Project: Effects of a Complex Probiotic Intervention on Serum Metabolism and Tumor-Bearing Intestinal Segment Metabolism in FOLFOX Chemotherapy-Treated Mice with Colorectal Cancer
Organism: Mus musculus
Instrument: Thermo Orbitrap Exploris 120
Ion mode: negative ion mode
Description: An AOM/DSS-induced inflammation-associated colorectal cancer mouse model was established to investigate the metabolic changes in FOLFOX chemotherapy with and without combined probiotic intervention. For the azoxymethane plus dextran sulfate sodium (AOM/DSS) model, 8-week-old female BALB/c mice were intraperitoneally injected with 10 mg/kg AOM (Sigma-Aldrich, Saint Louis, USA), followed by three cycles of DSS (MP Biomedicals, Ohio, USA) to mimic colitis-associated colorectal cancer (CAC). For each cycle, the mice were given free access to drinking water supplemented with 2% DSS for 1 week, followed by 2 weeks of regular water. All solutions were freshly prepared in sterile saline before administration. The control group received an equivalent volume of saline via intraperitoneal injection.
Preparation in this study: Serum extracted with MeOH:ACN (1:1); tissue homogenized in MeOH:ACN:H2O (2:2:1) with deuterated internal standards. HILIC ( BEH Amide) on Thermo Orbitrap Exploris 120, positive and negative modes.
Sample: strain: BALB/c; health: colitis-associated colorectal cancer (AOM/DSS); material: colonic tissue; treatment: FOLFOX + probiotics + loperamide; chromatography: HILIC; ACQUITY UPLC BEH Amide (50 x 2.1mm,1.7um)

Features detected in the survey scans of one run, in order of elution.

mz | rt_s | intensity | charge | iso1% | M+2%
200.964 | 255 | 2.2e5 | - | - | -
198.954 | 255 | 1.6e5 | - | - | -
329.999 | 255 | 1.5e5 | - | - | -
205.035 | 256 | 5.1e5 | - | - | -
242.990 | 256 | 2.0e5 | - | - | -
117.019 | 256 | 8.0e5 | - | - | -
297.069 | 256 | 5.7e5 | - | - | -
651.095 | 256 | 5.0e5 | 1 | 23 | -
535.116 | 256 | 3.6e5 | - | - | -
504.083 | 256 | 3.0e5 | - | - | -
429.018 | 256 | 2.9e5 | - | - | -
161.009 | 256 | 2.4e5 | - | - | -
445.085 | 256 | 2.2e5 | - | - | -
313.043 | 256 | 1.8e5 | - | - | -
356.988 | 256 | 1.7e5 | - | - | -
560.077 | 256 | 1.4e5 | - | - | -
447.030 | 256 | 1.4e5 | - | - | -
166.974 | 257 | 1.3e6 | - | - | -
247.056 | 257 | 8.5e5 | - | - | -
196.975 | 257 | 6.0e5 | - | - | -
229.046 | 257 | 4.8e5 | - | - | -
244.952 | 257 | 1.8e5 | - | - | -
426.020 | 258 | 1.7e6 | 1 | 12 | -
274.140 | 258 | 4.2e5 | 1 | 12 | -
431.069 | 258 | 2.6e5 | - | - | -
273.001 | 258 | 2.5e5 | - | - | -
448.002 | 258 | 2.4e5 | - | - | -
338.065 | 258 | 2.4e5 | - | - | -
348.915 | 258 | 1.9e5 | - | - | -
310.929 | 258 | 9.7e5 | - | - | -
324.972 | 258 | 5.0e5 | - | - | -
384.993 | 258 | 3.8e5 | - | - | -
354.982 | 258 | 2.4e5 | - | - | -
288.995 | 258 | 2.4e5 | - | - | -
322.956 | 258 | 2.0e5 | - | - | -
196.894 | 258 | 1.9e5 | - | - | -
244.969 | 259 | 1.5e6 | 1 | 6 | -
254.899 | 259 | 9.0e5 | - | - | -
214.941 | 259 | 8.7e5 | - | - | -
158.993 | 259 | 6.2e5 | - | - | -
